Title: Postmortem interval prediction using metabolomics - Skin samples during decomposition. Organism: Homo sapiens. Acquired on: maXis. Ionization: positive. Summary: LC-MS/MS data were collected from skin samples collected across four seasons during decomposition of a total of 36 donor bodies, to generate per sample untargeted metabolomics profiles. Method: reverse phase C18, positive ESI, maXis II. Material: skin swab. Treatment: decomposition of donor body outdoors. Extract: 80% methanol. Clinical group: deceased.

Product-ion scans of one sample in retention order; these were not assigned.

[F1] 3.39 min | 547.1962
150.069 7
183.066 8
191.045 7
203.085 11
233.028 7
233.085 11
236.084 8
245.937 8
261.105 7
266.063 7
278.119 7
305.110 10
335.174 16
337.099 100
337.159 17
338.090 25
339.101 8
529.274 7

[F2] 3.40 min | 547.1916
127.043 7
165.083 8
177.049 7
181.061 9
193.093 9
209.109 11
233.067 12
233.084 20
266.148 8
292.028 8
335.155 7
335.185 12
337.007 7
337.105 100
337.180 7
338.110 25
339.096 7
379.183 7

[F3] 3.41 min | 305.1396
128.984 14
170.100 11
170.148 10
229.128 9
229.139 10
267.214 10
268.101 13
275.076 5
288.140 5
296.178 8
305.142 100

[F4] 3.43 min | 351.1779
123.048 13
137.030 15
168.097 17
185.074 16
234.095 16
235.095 52
252.134 14
261.180 15
271.076 16
293.149 16
294.149 16
317.161 14
333.108 21
333.191 12
349.130 22
349.161 43
349.198 28
351.182 100

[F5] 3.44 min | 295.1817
147.120 48
167.109 36
167.142 61
173.089 33
215.123 36
227.146 43
230.043 44
231.050 36
258.189 35
259.053 33
259.163 38
263.231 36
265.111 35
275.207 39
277.177 42
279.141 51
293.166 34
295.182 100

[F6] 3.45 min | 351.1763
153.090 32
163.091 38
175.108 44
179.081 38
183.093 34
192.071 42
218.110 33
221.114 47
230.043 36
235.089 65
237.080 40
271.199 33
288.152 29
315.192 65
333.160 31
335.160 34
349.166 100
349.205 45

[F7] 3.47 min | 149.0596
105.019 5
121.105 9
149.058 100

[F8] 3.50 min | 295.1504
142.973 10
156.095 15
173.090 12
177.110 15
189.119 11
195.086 10
207.000 11
231.091 14
243.124 12
251.174 14
256.227 11
259.093 14
266.139 14
267.163 14
276.184 12
293.127 12
293.190 15
295.150 100

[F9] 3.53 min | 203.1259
76.036 19
139.110 67
185.123 31
189.047 20
194.038 12
203.125 100

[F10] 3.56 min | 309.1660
97.044 9
121.065 11
135.075 12
153.081 13
169.057 9
173.143 9
183.095 11
190.100 14
233.039 10
246.057 11
251.111 8
275.172 9
275.193 8
287.088 10
289.182 8
291.191 9
307.139 24
309.169 100

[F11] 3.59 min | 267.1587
95.087 60
125.044 58
151.115 34
161.093 65
162.948 100
173.096 65
175.027 51
207.149 68
215.003 80
225.000 54
249.153 91
250.150 81
251.076 19
251.161 49

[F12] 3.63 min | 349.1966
83.051 12
105.029 18
133.063 20
153.087 14
168.064 14
193.058 14
211.121 14
237.133 17
261.116 15
301.133 13
311.184 12
311.384 12
313.134 17
314.165 11
315.103 14
333.208 14
347.059 15
349.196 100

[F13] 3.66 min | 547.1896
107.051 12
131.971 15
185.095 11
205.120 10
233.051 10
233.082 45
235.080 9
246.101 9
250.197 11
252.070 11
286.012 10
324.134 10
335.141 9
337.106 100
338.107 37
339.076 15
499.242 13
510.221 10

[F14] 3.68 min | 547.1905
97.026 9
159.079 7
179.106 8
233.069 19
257.107 8
275.188 7
281.126 7
301.079 10
307.076 8
337.023 8
337.058 12
337.107 100
338.091 17
344.009 8
420.238 8
491.246 11
507.335 8
530.258 9

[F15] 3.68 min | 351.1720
99.081 25
211.129 30
212.139 32
235.134 36
239.152 32
244.183 22
245.150 32
247.166 23
248.087 24
257.152 23
273.160 22
301.095 46
321.156 29
329.118 27
332.147 23
349.153 36
349.203 100
351.175 84

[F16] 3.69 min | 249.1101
216.071 67
225.039 42
233.125 100

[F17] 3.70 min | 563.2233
95.044 15
207.046 14
213.094 17
239.157 12
246.128 13
249.108 49
307.114 15
307.150 16
309.197 12
337.104 100
338.038 15
338.106 24
339.070 19
363.154 12
365.144 19
387.225 14
401.148 13
560.296 14

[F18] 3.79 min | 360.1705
76.031 19
105.033 17
107.085 17
163.081 100
164.064 18
165.046 22
179.074 15
181.030 19
182.064 16
187.110 28
188.097 15
193.131 19
287.074 18
297.165 20
322.154 20
323.196 23
341.192 16
343.171 19

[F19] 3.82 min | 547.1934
87.041 10
162.973 9
203.071 8
205.119 8
234.080 12
251.111 8
282.183 8
307.144 10
312.172 8
321.160 14
323.168 8
331.110 8
337.103 100
338.115 21
397.184 12
416.149 8
509.085 8
511.304 8

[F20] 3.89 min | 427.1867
104.096 12
127.070 12
151.073 12
168.108 12
175.075 13
175.105 13
181.035 12
183.054 16
202.145 16
213.132 15
237.045 13
282.071 13
359.050 18
365.193 15
403.151 11
411.242 11
425.217 25
427.189 100

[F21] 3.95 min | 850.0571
98.072 9
170.076 9
187.101 10
226.166 9
240.128 8
299.920 9
319.933 18
401.091 11
401.998 9
513.265 13
543.962 11
675.968 26
676.344 10
807.846 17
807.947 55
808.004 100
809.003 12
850.063 23

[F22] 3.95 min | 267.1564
95.073 22
95.089 12
107.086 17
109.030 12
179.147 4
215.017 16
215.143 24
229.025 12
267.154 100

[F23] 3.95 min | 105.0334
105.034 100
105.078 19
105.098 7

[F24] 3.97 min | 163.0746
105.033 43
106.039 3
163.072 100

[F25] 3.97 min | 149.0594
105.032 39
130.088 12
149.057 100

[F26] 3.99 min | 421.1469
163.078 4
167.112 4
173.123 4
185.083 4
193.070 4
195.090 4
217.111 5
252.206 4
260.147 4
302.196 5
331.213 5
349.084 4
360.160 4
363.187 4
368.196 4
374.275 4
419.234 17
421.146 100

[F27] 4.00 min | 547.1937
113.056 8
169.040 11
201.121 10
205.127 10
233.089 12
234.078 11
263.090 8
275.131 10
337.099 100
338.109 35
339.099 12
339.130 9
365.111 10
430.087 9
447.265 9
482.164 12
545.204 11
545.330 15

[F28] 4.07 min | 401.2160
97.044 46
157.091 43
163.056 66
163.075 100
175.098 66
179.031 44
189.110 40
191.098 39
212.969 40
219.086 61
238.112 45
245.137 39
254.112 41
259.129 45
301.152 39
357.172 41
357.218 62
399.214 51

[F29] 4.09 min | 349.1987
91.058 10
95.050 3
105.033 15
139.075 10
155.050 11
163.067 15
175.142 22
204.033 6
207.124 8
208.138 10
227.277 11
243.149 11
315.189 5
331.191 10
333.306 11
334.142 9
347.191 8
349.202 100

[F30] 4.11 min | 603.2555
137.047 3
183.079 4
216.020 3
255.168 3
261.108 25
262.108 5
278.195 4
349.169 5
363.174 7
363.211 4
365.032 4
365.090 19
365.132 100
365.200 4
366.142 16
367.140 4
393.147 5
483.165 4
